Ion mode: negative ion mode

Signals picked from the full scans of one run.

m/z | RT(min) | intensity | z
535.026 | 1.31 | 1.8e1 | -
297.118 | 1.32 | 3.9e1 | -
183.009 | 1.32 | 1.1e1 | -
172.960 | 1.33 | 7.1e0 | -
122.894 | 1.33 | 6.2e0 | -
437.046 | 1.34 | 2.8e1 | -
137.008 | 1.34 | 4.6e1 | -
437.034 | 1.34 | 3.0e1 | -
372.037 | 1.34 | 1.0e1 | -
142.994 | 1.34 | 8.1e0 | -
315.943 | 1.34 | 7.1e0 | -
231.956 | 1.35 | 1.5e1 | -
389.039 | 1.36 | 4.6e1 | -
156.892 | 1.37 | 1.0e1 | -
620.005 | 1.40 | 1.0e1 | -
413.913 | 1.40 | 8.1e0 | -
102.943 | 1.41 | 1.1e1 | -
735.067 | 1.42 | 1.0e1 | -
307.992 | 1.42 | 8.1e0 | -
145.059 | 1.42 | 8.1e0 | -
720.998 | 1.43 | 2.2e1 | -
345.026 | 1.44 | 2.2e1 | -
804.014 | 1.44 | 1.2e1 | -
376.021 | 1.44 | 1.1e1 | -
180.055 | 1.44 | 1.0e1 | -
153.065 | 1.45 | 1.7e1 | -
166.093 | 1.45 | 1.4e1 | -
613.155 | 1.45 | 1.3e1 | -
443.987 | 1.45 | 1.1e1 | -
162.893 | 1.45 | 8.1e0 | -
914.230 | 1.45 | 8.1e0 | -
781.071 | 1.45 | 7.0e0 | -
328.060 | 1.45 | 3.7e1 | -
913.272 | 1.45 | 2.9e1 | -
230.953 | 1.45 | 2.8e1 | -
671.066 | 1.45 | 2.7e1 | -
356.993 | 1.45 | 2.3e1 | -
167.043 | 1.45 | 1.9e1 | -
706.030 | 1.45 | 1.8e1 | -
675.064 | 1.45 | 1.8e1 | -
639.113 | 1.45 | 1.5e1 | -
232.955 | 1.45 | 1.3e1 | -
141.066 | 1.45 | 9.1e0 | -
669.073 | 1.46 | 6.1e1 | -
160.007 | 1.46 | 6.0e1 | -
314.999 | 1.46 | 5.8e1 | -
360.992 | 1.46 | 5.3e1 | -
361.995 | 1.46 | 3.2e1 | -
764.035 | 1.46 | 2.5e1 | -
664.064 | 1.46 | 2.5e1 | -
719.990 | 1.46 | 2.4e1 | -
606.071 | 1.46 | 9.1e0 | -
535.040 | 1.46 | 7.1e0 | -
663.065 | 1.46 | 6.9e0 | -
179.045 | 1.47 | 6.2e1 | -
330.036 | 1.47 | 4.4e1 | -
456.956 | 1.47 | 2.3e1 | -
309.074 | 1.47 | 1.1e1 | -
371.975 | 1.47 | 6.1e0 | -
705.033 | 1.48 | 5.1e1 | -
457.956 | 1.48 | 4.4e1 | -
146.046 | 1.48 | 2.1e1 | -
177.034 | 1.48 | 2.0e1 | -
135.053 | 1.48 | 1.8e1 | -
242.076 | 1.48 | 1.6e1 | -
969.183 | 1.49 | 6.0e1 | -
273.092 | 1.49 | 4.3e1 | -
733.073 | 1.49 | 2.5e1 | -
652.126 | 1.49 | 2.2e1 | -
665.076 | 1.49 | 2.1e1 | -
341.103 | 1.49 | 1.9e1 | -
102.951 | 1.49 | 8.1e0 | -
847.117 | 1.50 | 2.4e1 | -
357.005 | 1.50 | 1.2e1 | -
137.006 | 1.51 | 3.8e1 | -
970.189 | 1.51 | 2.0e1 | -
703.059 | 1.52 | 3.7e1 | -
1021.132 | 1.53 | 5.2e1 | -
785.020 | 1.54 | 6.5e1 | -
454.951 | 1.56 | 1.1e1 | -
137.010 | 1.57 | 3.6e1 | -
111.007 | 1.57 | 7.1e0 | -
345.914 | 1.58 | 4.1e1 | -
833.031 | 1.58 | 3.8e1 | -
372.039 | 1.58 | 2.9e1 | -
161.985 | 1.58 | 2.8e1 | -
835.019 | 1.58 | 2.1e1 | -
769.053 | 1.59 | 1.3e1 | -
439.045 | 1.60 | 2.1e1 | -
758.989 | 1.60 | 1.4e1 | -
452.946 | 1.61 | 1.8e1 | -
534.955 | 1.61 | 1.8e1 | -
186.860 | 1.61 | 1.3e1 | -
162.899 | 1.61 | 7.1e0 | -
152.896 | 1.62 | 3.4e1 | -
341.108 | 1.62 | 1.8e1 | -
195.034 | 1.62 | 1.6e1 | -
620.001 | 1.62 | 8.2e0 | -
540.904 | 1.62 | 1.9e1 | -
168.886 | 1.62 | 1.6e1 | -
209.889 | 1.62 | 9.1e0 | -
741.019 | 1.63 | 3.8e1 | 1
247.845 | 1.63 | 1.2e1 | -
417.989 | 1.63 | 9.6e0 | -
259.010 | 1.64 | 6.3e1 | -
690.007 | 1.64 | 4.1e1 | -
720.020 | 1.64 | 1.1e1 | -
156.898 | 1.64 | 7.9e0 | -
358.475 | 1.64 | 7.1e0 | -
274.988 | 1.65 | 4.7e1 | -
508.904 | 1.65 | 2.0e1 | -
1159.030 | 1.65 | 6.1e0 | -
161.986 | 1.66 | 5.8e1 | -
739.042 | 1.66 | 5.5e1 | -
799.970 | 1.66 | 3.6e1 | -
428.955 | 1.66 | 3.5e1 | -
392.028 | 1.66 | 7.1e0 | -
248.854 | 1.67 | 3.3e1 | -
452.037 | 1.67 | 1.5e1 | -
128.032 | 1.67 | 5.3e1 | -
410.942 | 1.67 | 2.6e1 | -
771.981 | 1.67 | 2.5e1 | -
226.876 | 1.67 | 1.2e1 | -
486.945 | 1.67 | 8.6e0 | -
496.029 | 1.67 | 8.1e0 | -
362.027 | 1.68 | 3.9e1 | -
266.895 | 1.68 | 3.3e1 | -
610.905 | 1.68 | 1.5e1 | -
1160.020 | 1.68 | 8.2e0 | -
360.146 | 1.68 | 6.1e0 | -
512.002 | 1.69 | 1.9e1 | -
210.897 | 1.69 | 7.1e0 | -
514.820 | 1.69 | 6.1e0 | -
413.957 | 1.70 | 1.1e1 | -
115.002 | 1.71 | 1.6e1 | -
222.899 | 1.71 | 6.1e0 | -
196.955 | 1.72 | 2.8e1 | -
285.939 | 1.73 | 1.0e1 | -
195.876 | 1.73 | 6.1e0 | -
116.927 | 1.73 | 3.1e1 | -
103.919 | 1.73 | 8.1e0 | -
137.007 | 1.75 | 4.2e1 | -
500.091 | 1.75 | 2.0e1 | -
341.105 | 1.76 | 1.3e1 | -
156.897 | 1.77 | 7.1e0 | -
183.017 | 1.79 | 1.6e1 | -
566.047 | 1.79 | 1.3e1 | -
144.063 | 1.79 | 1.2e1 | -
103.924 | 1.79 | 1.0e1 | -
146.937 | 1.80 | 8.1e0 | -
145.931 | 1.80 | 6.1e0 | -
337.010 | 1.81 | 1.1e1 | -
412.051 | 1.82 | 9.1e0 | -
312.107 | 1.84 | 5.5e1 | -
935.280 | 1.84 | 1.0e1 | -
388.044 | 1.85 | 2.8e1 | -
436.041 | 1.85 | 2.5e1 | -
1177.364 | 1.85 | 1.8e1 | -
422.017 | 1.85 | 1.1e1 | -
309.121 | 1.86 | 2.6e1 | -
436.031 | 1.86 | 2.3e1 | -
1208.363 | 1.86 | 1.9e1 | -
263.015 | 1.86 | 1.1e1 | -
352.010 | 1.87 | 3.6e1 | -
113.025 | 1.87 | 1.3e1 | -
430.164 | 1.88 | 6.1e0 | -
481.065 | 1.89 | 5.2e1 | -
669.683 | 1.89 | 1.8e1 | -
272.090 | 1.89 | 1.8e1 | -
351.138 | 1.89 | 1.6e1 | -
719.205 | 1.89 | 1.1e1 | -
649.094 | 1.89 | 6.0e1 | -
180.067 | 1.89 | 5.5e1 | -
709.099 | 1.89 | 3.0e1 | -
651.087 | 1.89 | 1.2e1 | -
636.112 | 1.89 | 9.1e0 | -
306.077 | 1.90 | 6.1e1 | -
631.171 | 1.90 | 5.6e1 | -
667.064 | 1.90 | 4.9e1 | -
633.124 | 1.90 | 2.5e1 | -
895.260 | 1.90 | 1.3e1 | -
669.185 | 1.91 | 4.7e1 | -
620.016 | 1.91 | 8.7e0 | -
404.066 | 1.92 | 6.6e1 | -
1059.336 | 1.92 | 1.6e1 | -
696.131 | 1.92 | 7.6e0 | -
162.890 | 1.94 | 7.2e0 | -
145.929 | 1.94 | 7.1e0 | -
306.075 | 1.95 | 1.8e1 | -
911.256 | 1.96 | 2.5e1 | -
178.050 | 1.96 | 1.4e1 | -
614.145 | 1.96 | 1.4e1 | -
103.917 | 1.96 | 9.1e0 | -
517.172 | 1.96 | 6.1e0 | -
765.202 | 1.98 | 2.6e1 | -
448.003 | 1.98 | 7.1e0 | -
341.107 | 1.99 | 1.4e1 | -
1059.317 | 2.00 | 3.3e1 | 1
100.932 | 2.00 | 6.6e0 | -
178.972 | 2.00 | 6.1e0 | -
386.056 | 2.01 | 6.6e1 | -
548.967 | 2.01 | 4.3e1 | -
1008.304 | 2.01 | 1.4e1 | -
582.158 | 2.01 | 8.1e0 | -
612.146 | 2.02 | 4.7e1 | -
1385.466 | 2.03 | 8.1e0 | -
133.047 | 2.04 | 4.2e1 | -
483.122 | 2.04 | 2.4e1 | -
115.923 | 2.04 | 6.1e0 | -
102.951 | 2.05 | 1.6e1 | -
103.921 | 2.05 | 1.1e1 | -
554.122 | 2.05 | 6.1e0 | -
545.173 | 2.06 | 3.8e1 | -
137.009 | 2.07 | 4.7e1 | -
1620.008 | 2.07 | 1.0e1 | -
173.868 | 2.07 | 7.1e0 | -
926.285 | 2.07 | 7.1e0 | -
161.045 | 2.08 | 2.3e1 | -
1079.809 | 2.08 | 1.4e1 | -
1314.394 | 2.08 | 1.4e1 | -
369.132 | 2.10 | 3.2e1 | -
1619.486 | 2.10 | 1.3e1 | -
103.927 | 2.11 | 9.5e0 | -
402.047 | 2.11 | 5.9e1 | -
1323.408 | 2.12 | 5.7e1 | 1
1385.401 | 2.12 | 1.5e1 | -
1232.346 | 2.12 | 1.0e1 | 2
1386.432 | 2.13 | 1.2e1 | -
103.916 | 2.15 | 8.9e0 | -
1691.945 | 2.15 | 6.6e0 | -
183.014 | 2.16 | 1.5e1 | -
534.091 | 2.16 | 4.1e1 | -
116.927 | 2.16 | 2.8e1 | -
340.128 | 2.18 | 5.8e1 | -
306.074 | 2.19 | 1.1e1 | -
696.125 | 2.20 | 1.5e1 | -
352.044 | 2.21 | 1.4e1 | -
396.028 | 2.22 | 3.9e1 | -
521.171 | 2.22 | 3.7e1 | -
161.044 | 2.22 | 2.2e1 | -
303.075 | 2.22 | 6.3e1 | -
145.050 | 2.26 | 6.0e1 | -
790.140 | 2.26 | 5.4e1 | -
101.025 | 2.26 | 3.3e1 | -
1217.119 | 2.26 | 3.1e1 | -
1135.169 | 2.27 | 6.4e1 | -
1215.122 | 2.27 | 5.8e1 | -
178.983 | 2.27 | 4.6e1 | -
1158.084 | 2.27 | 3.5e1 | -
128.930 | 2.27 | 2.8e1 | -
119.034 | 2.27 | 2.7e1 | -
792.144 | 2.27 | 2.0e1 | -
354.028 | 2.27 | 1.9e1 | -
1515.153 | 2.27 | 6.7e1 | 1
373.428 | 2.27 | 6.4e1 | -
1201.107 | 2.27 | 4.5e1 | -
176.000 | 2.27 | 4.2e1 | -
373.662 | 2.27 | 3.9e1 | -
404.018 | 2.27 | 3.4e1 | -
862.999 | 2.27 | 3.3e1 | -
292.987 | 2.27 | 2.9e1 | -
1186.031 | 2.27 | 2.4e1 | -
163.060 | 2.28 | 3.9e1 | -
1137.193 | 2.28 | 3.5e1 | -
762.122 | 2.28 | 3.0e1 | -
101.021 | 2.28 | 2.9e1 | -
882.957 | 2.28 | 1.7e1 | -
808.016 | 2.29 | 1.9e1 | -
621.908 | 2.30 | 3.5e1 | -
786.048 | 2.30 | 2.9e1 | -
1214.087 | 2.30 | 1.4e1 | -
802.000 | 2.31 | 6.4e1 | -
897.976 | 2.31 | 5.7e1 | 1
635.946 | 2.31 | 5.1e1 | -
809.003 | 2.31 | 2.4e1 | -
868.958 | 2.31 | 1.8e1 | -
720.039 | 2.32 | 6.3e1 | 1
555.995 | 2.32 | 4.8e1 | -
168.889 | 2.32 | 2.3e1 | -
716.060 | 2.32 | 1.5e1 | -
345.906 | 2.33 | 4.6e1 | -
152.895 | 2.33 | 3.0e1 | -
808.989 | 2.33 | 2.5e1 | -
280.914 | 2.33 | 9.1e0 | -
442.968 | 2.34 | 5.2e1 | -
183.012 | 2.37 | 1.6e1 | -
161.042 | 2.37 | 1.0e1 | -
859.080 | 2.38 | 8.1e0 | -
181.064 | 2.39 | 8.1e0 | -
650.028 | 2.40 | 3.2e1 | -
611.142 | 2.40 | 2.8e1 | -
375.947 | 2.40 | 2.7e1 | -
146.934 | 2.40 | 9.1e0 | -
375.046 | 2.41 | 3.9e1 | -
180.064 | 2.42 | 4.5e1 | -
179.038 | 2.42 | 3.8e1 | -
509.042 | 2.42 | 1.9e1 | -
510.066 | 2.42 | 9.5e0 | -
506.133 | 2.43 | 6.1e0 | -
440.014 | 2.44 | 1.8e1 | -
504.075 | 2.44 | 2.1e1 | -
470.956 | 2.46 | 3.6e1 | -
161.046 | 2.47 | 2.6e1 | -
116.926 | 2.47 | 2.4e1 | -
646.076 | 2.48 | 7.1e0 | -
183.012 | 2.50 | 1.1e1 | -
103.918 | 2.53 | 1.2e1 | -
611.140 | 2.55 | 2.8e1 | -
458.948 | 2.57 | 5.3e1 | -
448.006 | 2.57 | 2.4e1 | -
853.018 | 2.58 | 6.3e1 | -
358.027 | 2.58 | 4.2e1 | -
438.010 | 2.58 | 4.0e1 | -
195.032 | 2.58 | 3.6e1 | -
426.003 | 2.58 | 3.0e1 | -
378.985 | 2.58 | 2.8e1 | -
338.084 | 2.58 | 1.7e1 | -
533.909 | 2.58 | 1.6e1 | -
115.918 | 2.58 | 1.1e1 | -
901.914 | 2.58 | 1.0e1 | -
100.934 | 2.58 | 6.1e0 | -
479.036 | 2.59 | 6.8e1 | -
534.096 | 2.59 | 6.1e1 | -
476.955 | 2.59 | 5.0e1 | -
1244.072 | 2.59 | 3.8e1 | -
152.894 | 2.59 | 3.5e1 | -
705.934 | 2.59 | 1.5e1 | -
344.907 | 2.59 | 1.2e1 | -
874.964 | 2.60 | 2.2e1 | -
543.888 | 2.60 | 1.7e1 | -
265.961 | 2.60 | 1.5e1 | -
186.851 | 2.60 | 6.8e0 | -
226.883 | 2.60 | 2.2e1 | -
611.128 | 2.63 | 2.2e1 | -
371.006 | 2.66 | 2.6e1 | -
469.920 | 2.66 | 8.1e0 | -
720.046 | 2.66 | 5.2e1 | -
439.936 | 2.66 | 5.0e1 | 1
370.002 | 2.66 | 4.2e1 | -
403.044 | 2.66 | 3.8e1 | -
404.965 | 2.66 | 3.1e1 | -
465.939 | 2.66 | 3.0e1 | -
682.081 | 2.66 | 1.8e1 | -
723.027 | 2.66 | 1.3e1 | -
481.036 | 2.66 | 8.1e0 | -
373.037 | 2.67 | 6.6e1 | -
412.971 | 2.67 | 4.7e1 | -
109.027 | 2.67 | 3.1e1 | -
367.987 | 2.67 | 3.0e1 | -
108.022 | 2.67 | 2.7e1 | -
708.186 | 2.67 | 2.5e1 | -
116.928 | 2.68 | 3.0e1 | -
403.950 | 2.68 | 1.1e1 | -
363.999 | 2.68 | 1.0e1 | -
183.013 | 2.69 | 1.5e1 | -
452.056 | 2.70 | 4.9e1 | -
833.270 | 2.70 | 1.2e1 | -
470.967 | 2.71 | 1.1e1 | -
146.941 | 2.71 | 1.4e1 | -
349.102 | 2.71 | 9.3e0 | -
218.100 | 2.72 | 2.7e1 | -
422.023 | 2.74 | 4.6e1 | -
138.054 | 2.77 | 6.2e1 | -
635.175 | 2.77 | 2.6e1 | -
295.996 | 2.77 | 1.4e1 | -
508.091 | 2.77 | 3.0e1 | -
102.946 | 2.77 | 1.9e1 | -
100.929 | 2.77 | 6.1e0 | -
611.155 | 2.79 | 2.1e1 | -
505.082 | 2.80 | 1.8e1 | -
291.952 | 2.80 | 6.1e0 | -
161.080 | 2.82 | 2.9e1 | -
495.078 | 2.82 | 5.1e1 | -
555.170 | 2.83 | 3.0e1 | -
375.046 | 2.83 | 2.8e1 | -
360.011 | 2.83 | 2.6e1 | -
374.047 | 2.83 | 2.3e1 | -
611.134 | 2.83 | 1.5e1 | -
555.152 | 2.85 | 2.3e1 | -
116.929 | 2.86 | 3.0e1 | -
152.895 | 2.86 | 2.5e1 | -
719.017 | 2.86 | 6.1e0 | -
530.999 | 2.87 | 3.9e1 | -
558.042 | 2.87 | 2.5e1 | -
1015.083 | 2.87 | 2.1e1 | -
562.034 | 2.87 | 8.1e0 | -
170.829 | 2.87 | 6.1e0 | -
197.046 | 2.88 | 4.2e1 | -
316.072 | 2.88 | 2.1e1 | -
406.027 | 2.88 | 2.5e1 | -
102.949 | 2.91 | 1.7e1 | -
137.009 | 2.93 | 5.7e1 | -
533.154 | 2.93 | 1.7e1 | -
448.113 | 2.94 | 9.1e0 | -
179.047 | 2.94 | 8.1e0 | -
369.075 | 2.94 | 8.1e0 | -
134.865 | 2.94 | 7.1e0 | -
514.169 | 2.96 | 1.5e1 | -
568.066 | 2.96 | 1.1e1 | -
208.028 | 2.96 | 8.1e0 | -
